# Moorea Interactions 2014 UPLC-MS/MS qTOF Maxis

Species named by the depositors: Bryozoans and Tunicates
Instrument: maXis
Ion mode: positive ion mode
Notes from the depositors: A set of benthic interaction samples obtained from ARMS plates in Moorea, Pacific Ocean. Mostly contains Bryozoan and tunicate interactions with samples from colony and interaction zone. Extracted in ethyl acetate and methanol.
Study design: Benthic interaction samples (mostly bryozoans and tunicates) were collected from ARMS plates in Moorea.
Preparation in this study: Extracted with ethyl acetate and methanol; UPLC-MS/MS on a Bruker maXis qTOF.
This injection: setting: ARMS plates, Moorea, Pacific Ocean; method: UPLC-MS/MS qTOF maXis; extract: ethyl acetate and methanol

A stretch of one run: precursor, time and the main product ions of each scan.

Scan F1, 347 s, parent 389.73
283.84 = 1.00
327.80 = 0.85
389.74 = 0.58
145.88 = 0.23
328.80 = 0.19
175.87 = 0.16
371.75 = 0.16
89.69 = 0.15
284.84 = 0.15
319.54 = 0.15
316.35 = 0.14
327.53 = 0.13
284.87 = 0.13
50.24 = 0.13
155.22 = 0.12
131.90 = 0.12
265.84 = 0.12
186.69 = 0.12
121.89 = 0.11
168.51 = 0.11
113.64 = 0.11
157.79 = 0.11
309.81 = 0.11
196.70 = 0.11
380.53 = 0.11
85.88 = 0.10
152.78 = 0.10
163.78 = 0.10
204.80 = 0.10
274.47 = 0.10
297.83 = 0.10
360.29 = 0.10
362.76 = 0.10
102.94 = 0.10
148.78 = 0.10
239.57 = 0.10

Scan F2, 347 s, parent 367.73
367.73 = 1.00
283.94 = 0.14
267.84 = 0.13
270.80 = 0.12
138.86 = 0.11
235.11 = 0.11
111.69 = 0.11
97.81 = 0.10
279.62 = 0.10
292.41 = 0.10
365.65 = 0.10
367.67 = 0.10
148.79 = 0.09
164.98 = 0.09
254.53 = 0.09
367.77 = 0.09
185.72 = 0.09
297.16 = 0.09
300.40 = 0.09
252.74 = 0.09
198.79 = 0.09
290.34 = 0.09
168.41 = 0.08
244.72 = 0.08
135.86 = 0.08
365.60 = 0.08
265.48 = 0.08
283.84 = 0.07
288.43 = 0.07
367.86 = 0.07
268.99 = 0.07
194.76 = 0.07
367.56 = 0.06
201.67 = 0.06
269.02 = 0.06
266.91 = 0.05

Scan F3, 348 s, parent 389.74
283.84 = 1.00
389.74 = 0.59
327.80 = 0.46
328.80 = 0.17
284.84 = 0.14
282.43 = 0.13
101.93 = 0.10
93.12 = 0.09
340.64 = 0.09
116.87 = 0.09
179.86 = 0.09
193.83 = 0.09
266.58 = 0.09
293.40 = 0.09
371.75 = 0.09
76.78 = 0.08
101.91 = 0.08
190.78 = 0.08
389.66 = 0.08
112.83 = 0.08
114.25 = 0.08
166.84 = 0.08
239.90 = 0.08
51.38 = 0.08
62.19 = 0.08
294.96 = 0.08
347.84 = 0.08
105.83 = 0.08
258.71 = 0.08
290.44 = 0.08
148.86 = 0.08
238.49 = 0.08
265.86 = 0.08
134.56 = 0.07
178.79 = 0.07
232.08 = 0.07

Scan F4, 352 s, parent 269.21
129.32 = 1.00
255.24 = 0.58
112.81 = 0.53
210.63 = 0.38
156.71 = 0.36
111.34 = 0.36
61.34 = 0.35
262.77 = 0.35
157.29 = 0.34
189.82 = 0.34
183.77 = 0.34
250.79 = 0.34
149.81 = 0.32
89.89 = 0.31
138.31 = 0.31
194.60 = 0.31
136.88 = 0.29
157.36 = 0.29
177.81 = 0.29
53.97 = 0.28
101.94 = 0.28
118.89 = 0.28
221.50 = 0.27
240.51 = 0.27
245.57 = 0.27
178.86 = 0.27
214.61 = 0.27
106.92 = 0.26
134.86 = 0.23
98.89 = 0.17

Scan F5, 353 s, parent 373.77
311.83 = 1.00
312.83 = 0.47
267.87 = 0.38
355.78 = 0.33
142.72 = 0.31
255.85 = 0.27
128.88 = 0.26
256.49 = 0.26
127.88 = 0.26
188.85 = 0.25
121.89 = 0.24
107.91 = 0.24
354.31 = 0.24
222.26 = 0.23
295.86 = 0.23
300.63 = 0.23
287.10 = 0.22
323.81 = 0.22
373.76 = 0.22
64.23 = 0.21
269.84 = 0.21
335.79 = 0.21
354.77 = 0.21
179.69 = 0.20
313.84 = 0.20
318.38 = 0.20
129.87 = 0.20
102.93 = 0.19
156.21 = 0.19
260.73 = 0.19
50.71 = 0.19
325.81 = 0.19
272.45 = 0.18
316.35 = 0.18
356.31 = 0.18
196.88 = 0.17

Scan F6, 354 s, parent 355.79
355.78 = 1.00
105.92 = 0.24
268.51 = 0.23
220.59 = 0.23
154.51 = 0.22
114.85 = 0.21
238.14 = 0.21
261.47 = 0.21
352.63 = 0.20
104.91 = 0.20
137.75 = 0.20
157.28 = 0.20
207.80 = 0.20
252.51 = 0.20
353.78 = 0.19
194.60 = 0.18
136.87 = 0.18
191.84 = 0.18
338.53 = 0.18
316.39 = 0.17
337.80 = 0.17
342.65 = 0.17
235.60 = 0.17
334.63 = 0.16
179.27 = 0.16
252.67 = 0.16
282.44 = 0.16
291.89 = 0.16
329.86 = 0.16
338.80 = 0.16
341.71 = 0.15
240.53 = 0.14
133.89 = 0.13
276.77 = 0.13
134.91 = 0.13
339.83 = 0.10

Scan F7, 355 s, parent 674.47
519.68 = 1.00
263.84 = 0.50
436.49 = 0.45
501.70 = 0.43
493.03 = 0.41
520.68 = 0.38
422.51 = 0.35
572.89 = 0.33
111.87 = 0.33
293.75 = 0.33
306.38 = 0.31
179.88 = 0.30
403.35 = 0.29
574.90 = 0.29
285.60 = 0.29
264.69 = 0.28
459.06 = 0.27
467.60 = 0.27
523.66 = 0.27
359.48 = 0.27
524.30 = 0.27
573.84 = 0.27
395.58 = 0.26
424.49 = 0.26
496.07 = 0.25
466.20 = 0.25
521.68 = 0.25
336.68 = 0.24
502.70 = 0.24
122.85 = 0.23
412.22 = 0.23
218.86 = 0.22
318.64 = 0.22
356.44 = 0.22
214.81 = 0.21
358.75 = 0.21

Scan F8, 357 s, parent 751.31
436.49 = 1.00
336.57 = 0.30
334.64 = 0.28
610.25 = 0.24
380.56 = 0.23
437.50 = 0.22
302.16 = 0.22
633.70 = 0.21
475.56 = 0.20
623.76 = 0.19
665.04 = 0.19
381.73 = 0.19
387.23 = 0.19
393.68 = 0.19
246.81 = 0.19
694.43 = 0.19
310.63 = 0.18
558.89 = 0.18
747.26 = 0.18
434.64 = 0.17
103.94 = 0.16
183.78 = 0.16
597.30 = 0.16
392.65 = 0.16
451.49 = 0.16
454.48 = 0.15
456.45 = 0.15
337.75 = 0.15
416.51 = 0.15
576.51 = 0.14
748.28 = 0.14
435.34 = 0.14
338.75 = 0.13
746.24 = 0.13
398.55 = 0.12
528.13 = 0.12

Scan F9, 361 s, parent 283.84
183.78 = 1.00
129.32 = 0.77
283.84 = 0.67
157.29 = 0.63
138.31 = 0.54
144.30 = 0.54
108.92 = 0.50
202.24 = 0.50
47.97 = 0.49
124.80 = 0.49
283.86 = 0.48
148.80 = 0.47
239.73 = 0.47
240.69 = 0.47
166.28 = 0.46
178.79 = 0.46
180.67 = 0.45
223.72 = 0.45
241.68 = 0.45
261.50 = 0.45
118.73 = 0.43
154.69 = 0.43
195.82 = 0.42
231.63 = 0.42
203.80 = 0.40
168.33 = 0.39
280.75 = 0.38
265.87 = 0.37
263.71 = 0.36
132.89 = 0.34
96.04 = 0.30
241.89 = 0.30
200.14 = 0.30
216.20 = 0.29

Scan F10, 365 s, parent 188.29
164.82 = 1.00
128.86 = 0.40
132.87 = 0.32
143.83 = 0.32
155.83 = 0.32
134.88 = 0.30
58.41 = 0.28
121.77 = 0.27
146.84 = 0.27
138.83 = 0.26
100.83 = 0.23
46.78 = 0.20
167.81 = 0.20
128.76 = 0.20
167.68 = 0.19
165.63 = 0.18
105.81 = 0.18
152.70 = 0.18
134.73 = 0.12

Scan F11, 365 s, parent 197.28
164.82 = 1.00
156.71 = 0.79
174.69 = 0.71
146.84 = 0.64
155.83 = 0.61
128.86 = 0.47
158.71 = 0.41
158.82 = 0.36
137.85 = 0.36
138.35 = 0.35
153.82 = 0.32
120.85 = 0.31
125.84 = 0.31
155.99 = 0.31
74.35 = 0.31
120.91 = 0.31
182.71 = 0.30
141.76 = 0.29
108.93 = 0.28
154.75 = 0.28
164.79 = 0.28
182.75 = 0.28
157.75 = 0.27
106.82 = 0.26
138.74 = 0.26
156.33 = 0.26
167.81 = 0.26
176.80 = 0.26
170.62 = 0.26
181.71 = 0.26
160.84 = 0.24

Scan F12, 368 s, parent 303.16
138.31 = 1.00
129.32 = 0.97
270.69 = 0.95
157.79 = 0.91
149.32 = 0.88
300.64 = 0.86
150.30 = 0.84
284.45 = 0.84
105.41 = 0.83
180.34 = 0.83
99.72 = 0.81
180.80 = 0.81
180.63 = 0.77
281.45 = 0.77
192.81 = 0.75
210.80 = 0.75
222.64 = 0.73
242.59 = 0.73
162.69 = 0.72
103.94 = 0.70
253.79 = 0.70
300.68 = 0.70
128.87 = 0.69
239.84 = 0.66
253.26 = 0.66
183.78 = 0.64
284.18 = 0.62
125.83 = 0.61
186.19 = 0.61
281.83 = 0.61
283.83 = 0.61
214.78 = 0.58
257.75 = 0.56

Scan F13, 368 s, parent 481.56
103.94 = 1.00
183.79 = 0.44
183.78 = 0.41
167.81 = 0.34
54.63 = 0.33
183.73 = 0.31
279.99 = 0.28
79.64 = 0.27
108.93 = 0.27
309.68 = 0.27
439.44 = 0.26
290.43 = 0.25
88.67 = 0.25
278.72 = 0.25
338.75 = 0.23
246.86 = 0.22
136.22 = 0.22
240.54 = 0.21
124.80 = 0.21
73.33 = 0.20
143.40 = 0.20
167.45 = 0.20
117.11 = 0.20
162.81 = 0.20
184.84 = 0.20
239.72 = 0.19
289.44 = 0.19
380.56 = 0.19
478.49 = 0.19
160.76 = 0.19
47.27 = 0.18
238.58 = 0.18
348.35 = 0.18
283.35 = 0.17
342.34 = 0.17
382.24 = 0.17

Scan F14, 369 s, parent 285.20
157.29 = 1.00
166.28 = 0.94
138.31 = 0.81
183.78 = 0.57
253.63 = 0.54
103.96 = 0.39
120.33 = 0.39
112.47 = 0.39
148.30 = 0.38
158.29 = 0.37
148.87 = 0.35
130.79 = 0.34
166.78 = 0.34
103.94 = 0.33
236.72 = 0.33
249.57 = 0.33
111.34 = 0.32
111.38 = 0.32
232.74 = 0.32
108.04 = 0.32
200.61 = 0.32
281.64 = 0.31
284.85 = 0.31
170.79 = 0.30
207.77 = 0.27
239.88 = 0.27
103.88 = 0.26
250.98 = 0.26
184.80 = 0.23
189.86 = 0.22
234.02 = 0.22
239.84 = 0.22

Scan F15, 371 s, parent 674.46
519.68 = 1.00
501.70 = 0.60
450.07 = 0.43
521.68 = 0.40
279.82 = 0.38
426.88 = 0.36
356.63 = 0.31
458.51 = 0.31
539.86 = 0.31
221.73 = 0.30
268.86 = 0.30
340.54 = 0.30
671.32 = 0.29
314.70 = 0.27
364.55 = 0.27
263.85 = 0.26
67.11 = 0.24
346.65 = 0.24
462.11 = 0.24
599.54 = 0.24
146.75 = 0.23
155.79 = 0.23
348.62 = 0.23
481.99 = 0.23
552.43 = 0.23
586.34 = 0.23
502.68 = 0.22
504.97 = 0.22
330.90 = 0.22
338.75 = 0.22
518.49 = 0.22
520.66 = 0.22
521.41 = 0.22
423.32 = 0.21
501.99 = 0.21
548.27 = 0.21

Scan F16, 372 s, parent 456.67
115.89 = 1.00
456.66 = 0.67
157.83 = 0.56
379.71 = 0.52
196.77 = 0.44
312.77 = 0.43
253.58 = 0.32
344.38 = 0.28
313.78 = 0.26
191.71 = 0.25
277.93 = 0.25
281.69 = 0.25
397.69 = 0.25
212.71 = 0.24
102.91 = 0.23
74.61 = 0.23
209.31 = 0.22
240.32 = 0.21
456.50 = 0.21
118.85 = 0.20
398.71 = 0.20
281.83 = 0.20
414.61 = 0.20
220.70 = 0.20
282.83 = 0.20
314.78 = 0.20
408.49 = 0.20
313.63 = 0.19
292.70 = 0.19
456.81 = 0.19
95.94 = 0.18
251.37 = 0.18
348.31 = 0.18
278.47 = 0.17
265.84 = 0.17
230.75 = 0.16

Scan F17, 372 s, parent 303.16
166.28 = 1.00
227.62 = 0.72
275.22 = 0.63
135.32 = 0.62
118.90 = 0.60
120.82 = 0.59
130.79 = 0.58
226.77 = 0.58
157.29 = 0.56
250.52 = 0.55
215.54 = 0.52
283.85 = 0.52
116.47 = 0.51
136.71 = 0.49
180.74 = 0.49
192.65 = 0.49
234.53 = 0.49
242.69 = 0.49
183.78 = 0.47
254.76 = 0.47
112.81 = 0.46
167.26 = 0.45
250.25 = 0.45
211.90 = 0.44
284.71 = 0.44
299.84 = 0.44
90.91 = 0.43
140.85 = 0.42
266.19 = 0.42
104.90 = 0.41
128.87 = 0.40
276.22 = 0.40
212.91 = 0.39
268.74 = 0.39
243.75 = 0.38
254.11 = 0.37

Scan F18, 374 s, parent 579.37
103.94 = 1.00
436.50 = 0.58
472.51 = 0.46
533.44 = 0.45
264.71 = 0.40
222.74 = 0.39
375.83 = 0.38
210.22 = 0.37
231.73 = 0.37
135.49 = 0.35
418.57 = 0.35
520.44 = 0.34
518.41 = 0.33
121.88 = 0.32
162.69 = 0.32
379.73 = 0.32
479.50 = 0.32
312.71 = 0.32
364.55 = 0.32
489.47 = 0.32
576.44 = 0.32
404.71 = 0.31
450.50 = 0.31
551.43 = 0.30
310.20 = 0.29
421.70 = 0.29
522.32 = 0.29
104.94 = 0.29
183.77 = 0.29
393.42 = 0.28
412.62 = 0.28
462.42 = 0.28
247.85 = 0.27
477.49 = 0.27
146.78 = 0.27
337.21 = 0.27

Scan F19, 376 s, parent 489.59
432.54 = 1.00
436.50 = 0.70
444.52 = 0.52
417.51 = 0.47
134.84 = 0.46
382.03 = 0.45
221.57 = 0.44
265.55 = 0.43
436.47 = 0.41
270.85 = 0.40
364.56 = 0.40
400.23 = 0.40
447.55 = 0.40
431.54 = 0.38
103.94 = 0.38
430.58 = 0.37
284.21 = 0.36
487.52 = 0.36
347.08 = 0.35
131.89 = 0.34
61.04 = 0.34
420.49 = 0.34
437.48 = 0.34
47.62 = 0.33
254.10 = 0.33
346.78 = 0.33
372.24 = 0.33
380.26 = 0.33
489.58 = 0.33
305.60 = 0.32
444.44 = 0.32
229.64 = 0.31
374.60 = 0.31
385.69 = 0.31
418.51 = 0.31
419.52 = 0.31

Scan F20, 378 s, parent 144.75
123.77 = 1.00
121.83 = 0.88
103.79 = 0.84
125.77 = 0.58
134.73 = 0.53
101.85 = 0.44
142.81 = 0.41
105.72 = 0.40
116.74 = 0.40
103.84 = 0.37
131.75 = 0.34
95.28 = 0.33
121.78 = 0.25
100.01 = 0.10

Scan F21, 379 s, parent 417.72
417.72 = 1.00
311.83 = 0.85
312.83 = 0.55
399.74 = 0.33
355.78 = 0.33
162.78 = 0.25
229.76 = 0.21
198.18 = 0.21
400.56 = 0.20
380.80 = 0.20
101.93 = 0.19
255.45 = 0.19
287.99 = 0.19
295.59 = 0.19
113.91 = 0.19
386.59 = 0.19
353.49 = 0.19
353.80 = 0.19
210.64 = 0.18
415.78 = 0.18
183.77 = 0.18
212.78 = 0.18
306.56 = 0.18
311.58 = 0.18
356.79 = 0.18
54.59 = 0.17
131.11 = 0.17
157.28 = 0.17
273.13 = 0.17
323.80 = 0.17
337.80 = 0.17
342.32 = 0.17
354.35 = 0.17
402.75 = 0.17
290.77 = 0.17
354.44 = 0.17

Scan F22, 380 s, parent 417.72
417.72 = 1.00
311.83 = 0.82
355.78 = 0.78
131.89 = 0.26
267.87 = 0.21
312.83 = 0.20
331.18 = 0.17
415.70 = 0.17
356.78 = 0.15
179.77 = 0.15
236.75 = 0.14
264.47 = 0.14
269.96 = 0.14
257.81 = 0.13
368.77 = 0.13
132.85 = 0.12
326.82 = 0.12
350.03 = 0.12
356.85 = 0.12
63.51 = 0.12
108.20 = 0.12
145.89 = 0.12
301.55 = 0.12
356.54 = 0.12
274.60 = 0.11
397.73 = 0.11
126.79 = 0.11
252.60 = 0.11
157.79 = 0.11
164.83 = 0.11
275.42 = 0.11
132.24 = 0.10
86.64 = 0.10
241.72 = 0.10
267.58 = 0.10
324.80 = 0.10

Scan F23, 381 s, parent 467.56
312.77 = 1.00
326.76 = 0.53
436.49 = 0.46
418.51 = 0.39
313.03 = 0.31
148.30 = 0.30
195.76 = 0.29
326.80 = 0.29
312.20 = 0.27
157.29 = 0.27
195.02 = 0.27
410.41 = 0.27
430.49 = 0.27
417.33 = 0.26
166.28 = 0.26
240.51 = 0.26
378.76 = 0.26
283.84 = 0.25
99.95 = 0.25
86.98 = 0.24
294.73 = 0.24
383.23 = 0.24
152.79 = 0.23
103.95 = 0.23
154.76 = 0.23
276.16 = 0.23
313.77 = 0.23
322.08 = 0.23
47.39 = 0.22
133.84 = 0.22
382.56 = 0.22
136.92 = 0.22
260.25 = 0.22
464.45 = 0.22
467.45 = 0.22
138.85 = 0.21

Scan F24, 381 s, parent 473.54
143.79 = 1.00
455.56 = 0.82
473.62 = 0.44
280.18 = 0.35
157.29 = 0.34
131.83 = 0.31
369.56 = 0.30
162.76 = 0.28
260.62 = 0.28
422.50 = 0.28
115.81 = 0.27
154.76 = 0.27
368.55 = 0.27
161.77 = 0.26
458.52 = 0.26
103.94 = 0.25
473.53 = 0.25
106.92 = 0.24
310.65 = 0.24
460.08 = 0.24
115.85 = 0.24
379.55 = 0.24
437.58 = 0.24
143.97 = 0.23
170.79 = 0.23
430.58 = 0.23
275.17 = 0.23
386.53 = 0.23
78.99 = 0.22
143.20 = 0.22
183.78 = 0.22
240.89 = 0.22
228.83 = 0.21
409.01 = 0.21
278.28 = 0.20
190.84 = 0.19

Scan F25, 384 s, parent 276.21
157.29 = 1.00
166.28 = 0.91
234.58 = 0.62
138.31 = 0.60
183.78 = 0.54
130.79 = 0.45
194.60 = 0.45
116.35 = 0.42
144.30 = 0.41
146.78 = 0.41
216.78 = 0.40
129.32 = 0.38
159.28 = 0.38
232.76 = 0.38
57.62 = 0.36
134.73 = 0.36
147.27 = 0.36
243.63 = 0.35
221.74 = 0.33
243.74 = 0.29
183.89 = 0.29
144.83 = 0.28
249.83 = 0.28
59.90 = 0.27
109.10 = 0.27
185.10 = 0.27
57.08 = 0.25
273.83 = 0.24

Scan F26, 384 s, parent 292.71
136.71 = 1.00
210.58 = 0.56
240.63 = 0.54
141.00 = 0.51
162.69 = 0.51
116.83 = 0.50
185.22 = 0.50
112.35 = 0.48
182.68 = 0.47
195.75 = 0.47
234.58 = 0.47
62.04 = 0.46
151.72 = 0.46
259.49 = 0.46
186.62 = 0.45
84.67 = 0.44
87.29 = 0.44
118.73 = 0.43
141.90 = 0.43
112.81 = 0.42
62.08 = 0.41
119.89 = 0.41
125.85 = 0.41
146.82 = 0.40
132.90 = 0.37
222.75 = 0.36
168.83 = 0.32
128.87 = 0.24
159.89 = 0.21
183.78 = 0.21

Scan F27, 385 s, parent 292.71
183.78 = 1.00
138.31 = 0.81
166.78 = 0.68
202.31 = 0.60
241.62 = 0.60
219.57 = 0.58
158.84 = 0.55
111.34 = 0.54
162.69 = 0.54
120.33 = 0.53
77.82 = 0.52
174.76 = 0.52
129.32 = 0.49
164.70 = 0.48
130.83 = 0.47
261.00 = 0.47
208.75 = 0.45
146.78 = 0.43
183.63 = 0.43
184.78 = 0.43
108.78 = 0.42
146.88 = 0.41
97.08 = 0.40
165.06 = 0.40
267.77 = 0.39
166.82 = 0.36
183.88 = 0.23
121.08 = 0.21
120.96 = 0.16
283.81 = 0.13

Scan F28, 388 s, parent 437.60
265.86 = 1.00
370.57 = 0.42
420.65 = 0.30
419.66 = 0.25
343.46 = 0.22
363.68 = 0.22
151.52 = 0.21
306.05 = 0.21
264.72 = 0.20
308.39 = 0.20
155.76 = 0.19
166.28 = 0.19
283.84 = 0.19
372.57 = 0.19
390.56 = 0.19
247.10 = 0.18
375.70 = 0.18
298.62 = 0.18
274.69 = 0.17
279.65 = 0.17
139.82 = 0.17
145.88 = 0.17
152.79 = 0.17
357.24 = 0.17
207.81 = 0.16
187.79 = 0.16
124.82 = 0.15
176.84 = 0.15
212.83 = 0.15
351.83 = 0.15
118.86 = 0.15
284.56 = 0.15
364.68 = 0.15
237.79 = 0.14
266.86 = 0.14
378.26 = 0.14

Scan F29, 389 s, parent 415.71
415.71 = 1.00
327.36 = 0.82
335.79 = 0.81
324.81 = 0.80
323.81 = 0.71
368.77 = 0.65
367.77 = 0.54
299.40 = 0.49
108.94 = 0.48
135.90 = 0.40
228.11 = 0.40
207.58 = 0.38
400.55 = 0.38
214.68 = 0.38
226.27 = 0.38
132.85 = 0.37
165.84 = 0.37
189.21 = 0.36
255.85 = 0.35
413.62 = 0.35
132.80 = 0.35
174.24 = 0.35
183.78 = 0.34
320.87 = 0.34
295.60 = 0.33
302.41 = 0.33
336.79 = 0.32
397.72 = 0.32
190.66 = 0.32
320.41 = 0.31
309.83 = 0.30
353.77 = 0.29
415.55 = 0.29
118.90 = 0.28
210.63 = 0.28
221.84 = 0.28

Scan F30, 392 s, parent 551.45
183.78 = 1.00
93.01 = 0.33
488.51 = 0.33
343.37 = 0.33
367.75 = 0.30
508.45 = 0.26
46.24 = 0.26
551.49 = 0.26
507.47 = 0.24
60.79 = 0.23
278.73 = 0.22
103.95 = 0.22
79.32 = 0.21
319.63 = 0.21
351.83 = 0.21
253.16 = 0.20
352.60 = 0.20
486.51 = 0.20
91.24 = 0.20
184.85 = 0.20
409.85 = 0.20
117.50 = 0.19
390.39 = 0.19
548.61 = 0.19
212.77 = 0.19
276.74 = 0.19
341.58 = 0.19
250.89 = 0.19
296.71 = 0.19
507.00 = 0.19
89.05 = 0.18
128.85 = 0.18
292.82 = 0.18
366.74 = 0.18
491.05 = 0.18
172.75 = 0.18

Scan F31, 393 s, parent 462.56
462.57 = 1.00
280.20 = 0.61
378.57 = 0.60
104.94 = 0.59
337.63 = 0.59
105.22 = 0.57
272.48 = 0.56
430.73 = 0.55
278.61 = 0.53
350.83 = 0.53
396.54 = 0.51
229.77 = 0.49
126.87 = 0.48
328.37 = 0.48
434.46 = 0.47
292.43 = 0.46
370.27 = 0.46
125.60 = 0.45
195.76 = 0.45
389.57 = 0.45
323.75 = 0.44
460.54 = 0.44
149.86 = 0.43
192.79 = 0.42
154.77 = 0.41
236.72 = 0.41
369.31 = 0.41
291.84 = 0.40
348.62 = 0.40
371.29 = 0.40
149.83 = 0.39
250.72 = 0.39
310.82 = 0.39
132.89 = 0.38
170.78 = 0.38
302.41 = 0.38

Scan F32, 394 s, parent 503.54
444.55 = 1.00
167.81 = 0.31
234.75 = 0.29
156.76 = 0.29
316.63 = 0.26
326.77 = 0.26
183.78 = 0.26
346.09 = 0.26
168.82 = 0.24
436.49 = 0.24
312.84 = 0.23
204.78 = 0.23
501.54 = 0.23
157.83 = 0.23
290.61 = 0.22
386.66 = 0.22
411.22 = 0.22
336.63 = 0.22
364.57 = 0.21
395.90 = 0.21
444.61 = 0.21
460.53 = 0.21
503.66 = 0.21
330.34 = 0.21
442.54 = 0.21
120.78 = 0.20
412.08 = 0.20
103.96 = 0.19
164.32 = 0.19
206.84 = 0.19
217.31 = 0.19
420.57 = 0.19
443.55 = 0.19
445.56 = 0.19
500.59 = 0.19
287.68 = 0.19

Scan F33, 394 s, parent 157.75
142.75 = 1.00
106.80 = 0.70
115.78 = 0.67
124.78 = 0.59
136.73 = 0.53
120.75 = 0.50
116.28 = 0.49
128.61 = 0.46
116.74 = 0.43
134.73 = 0.25
117.62 = 0.15

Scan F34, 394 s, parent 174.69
138.73 = 1.00
174.69 = 0.96
120.75 = 0.49
115.79 = 0.48
47.76 = 0.47
157.71 = 0.47
159.85 = 0.43
135.41 = 0.42
139.75 = 0.42
77.74 = 0.41
88.41 = 0.40
88.81 = 0.40
112.94 = 0.17
143.11 = 0.14
142.49 = 0.12
96.50 = 0.10

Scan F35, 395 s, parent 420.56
146.75 = 1.00
320.63 = 0.60
420.56 = 0.50
220.70 = 0.45
418.60 = 0.35
148.86 = 0.30
278.51 = 0.29
358.29 = 0.28
283.50 = 0.28
341.72 = 0.27
157.78 = 0.27
394.51 = 0.26
380.49 = 0.25
240.54 = 0.25
329.51 = 0.25
240.79 = 0.24
296.63 = 0.24
163.94 = 0.23
195.76 = 0.23
237.66 = 0.23
265.75 = 0.23
172.85 = 0.22
183.78 = 0.22
244.72 = 0.22
150.87 = 0.22
268.71 = 0.22
291.07 = 0.22
295.90 = 0.22
324.68 = 0.22
329.36 = 0.22
104.90 = 0.21
265.83 = 0.20
315.67 = 0.20
332.66 = 0.20
332.71 = 0.20
321.65 = 0.20

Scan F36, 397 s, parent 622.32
282.57 = 1.00
622.33 = 0.78
340.76 = 0.74
107.32 = 0.39
356.49 = 0.33
618.46 = 0.33
619.42 = 0.32
298.67 = 0.32
397.65 = 0.31
246.77 = 0.30
421.30 = 0.30
333.50 = 0.30
434.57 = 0.30
97.94 = 0.29
341.77 = 0.29
476.75 = 0.29
460.52 = 0.28
498.01 = 0.28
192.48 = 0.28
350.74 = 0.28
211.83 = 0.27
620.43 = 0.27
316.59 = 0.26
380.69 = 0.26
283.57 = 0.26
468.41 = 0.26
135.69 = 0.25
184.75 = 0.25
200.79 = 0.25
266.84 = 0.25
430.49 = 0.25
512.98 = 0.25
516.70 = 0.25
69.51 = 0.24
179.90 = 0.24
442.53 = 0.24

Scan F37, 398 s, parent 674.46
519.68 = 1.00
520.68 = 0.57
501.69 = 0.45
520.72 = 0.18
521.68 = 0.18
263.85 = 0.14
279.81 = 0.14
126.88 = 0.13
226.80 = 0.12
502.70 = 0.12
413.29 = 0.12
567.86 = 0.12
166.84 = 0.11
103.94 = 0.11
525.35 = 0.11
625.32 = 0.11
257.64 = 0.11
247.71 = 0.11
66.73 = 0.10
304.69 = 0.10
412.98 = 0.10
486.49 = 0.10
636.10 = 0.10
148.85 = 0.10
634.36 = 0.10
555.28 = 0.10
154.93 = 0.10
328.37 = 0.10
370.58 = 0.10
418.21 = 0.10
636.29 = 0.10
194.78 = 0.09
503.72 = 0.09
376.71 = 0.09
557.46 = 0.09
174.32 = 0.09

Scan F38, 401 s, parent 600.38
340.76 = 1.00
369.30 = 0.36
328.72 = 0.29
305.06 = 0.27
354.75 = 0.27
299.62 = 0.26
215.80 = 0.25
344.59 = 0.24
103.94 = 0.23
226.58 = 0.23
281.84 = 0.23
338.41 = 0.23
305.68 = 0.23
154.76 = 0.22
302.90 = 0.22
341.77 = 0.22
419.10 = 0.22
476.47 = 0.22
408.32 = 0.21
110.94 = 0.21
559.86 = 0.21
267.85 = 0.20
293.67 = 0.20
320.62 = 0.20
325.21 = 0.20
364.57 = 0.20
408.50 = 0.20
596.33 = 0.20
304.66 = 0.20
600.38 = 0.20
363.53 = 0.19
454.48 = 0.19
249.91 = 0.19
362.28 = 0.19
364.54 = 0.19
45.60 = 0.18

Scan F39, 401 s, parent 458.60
458.60 = 1.00
179.77 = 0.34
344.34 = 0.33
118.75 = 0.32
353.03 = 0.31
380.43 = 0.30
406.16 = 0.30
346.68 = 0.28
322.43 = 0.27
345.98 = 0.27
212.75 = 0.26
369.79 = 0.26
393.24 = 0.26
315.95 = 0.26
402.10 = 0.26
334.62 = 0.25
346.53 = 0.25
456.57 = 0.25
349.59 = 0.24
214.58 = 0.23
286.55 = 0.23
318.64 = 0.23
347.58 = 0.23
366.60 = 0.23
422.04 = 0.23
120.79 = 0.22
132.87 = 0.22
183.78 = 0.22
284.51 = 0.22
342.33 = 0.22
416.19 = 0.22
103.94 = 0.21
310.79 = 0.21
320.37 = 0.19
184.81 = 0.19
384.24 = 0.19

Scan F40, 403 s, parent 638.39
638.38 = 1.00
354.74 = 0.73
638.27 = 0.72
580.32 = 0.71
636.32 = 0.71
103.94 = 0.65
515.46 = 0.62
183.21 = 0.61
219.75 = 0.59
250.92 = 0.59
364.54 = 0.59
310.66 = 0.57
400.19 = 0.57
283.84 = 0.55
476.47 = 0.54
365.61 = 0.52
513.68 = 0.51
406.04 = 0.50
254.72 = 0.49
268.77 = 0.48
364.61 = 0.48
523.46 = 0.48
583.31 = 0.48
636.87 = 0.48
160.84 = 0.46
495.59 = 0.46
292.71 = 0.45
450.64 = 0.45
264.58 = 0.44
336.56 = 0.44
391.67 = 0.44
183.78 = 0.43
398.26 = 0.43
454.43 = 0.43
544.45 = 0.43
635.35 = 0.43
